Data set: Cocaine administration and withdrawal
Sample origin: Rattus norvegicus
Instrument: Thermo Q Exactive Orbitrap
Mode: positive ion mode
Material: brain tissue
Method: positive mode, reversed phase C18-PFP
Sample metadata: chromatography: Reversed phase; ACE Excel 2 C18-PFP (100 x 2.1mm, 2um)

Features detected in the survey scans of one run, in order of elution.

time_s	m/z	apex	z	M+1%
210	745.7	5.3e4	1	69
210	610.8	5.0e4	1	61
210	777.5	4.9e4	-	-
210	742.6	4.6e4	-	-
210	312.0	4.4e4	-	-
210	426.2	4.4e4	-	-
210	929.0	4.1e4	-	-
210	658.3	4.1e4	-	-
210	784.5	4.0e4	-	-
210	760.7	3.8e4	-	-
210	437.8	3.7e4	-	-
210	585.0	3.5e4	1	35
210	565.1	3.4e4	1	40
210	318.3	3.2e4	-	-
210	980.7	3.0e4	-	-
211	134.2	1.1e5	-	-
211	603.9	1.1e5	-	-
211	602.9	1.0e5	-	-
211	767.6	1.0e5	-	-
211	136.2	9.8e4	-	-
211	606.9	8.8e4	-	-
211	359.3	7.6e4	-	-
211	250.1	7.6e4	-	-
211	889.1	6.8e4	1	47
211	375.4	6.5e4	-	-
211	919.3	6.2e4	1	91
211	683.7	6.0e4	1	29
211	785.0	5.8e4	1	32
211	592.7	5.6e4	-	-
211	860.4	5.1e4	-	-
211	427.2	5.1e4	-	-
211	764.3	4.9e4	-	-
211	468.6	4.9e4	-	-
211	785.9	4.8e4	-	-
211	781.9	4.7e4	1	75
211	776.1	4.4e4	-	-
211	765.3	4.2e4	-	-
211	295.9	3.9e4	-	-
211	564.2	3.6e4	-	-
211	857.3	3.6e4	-	-
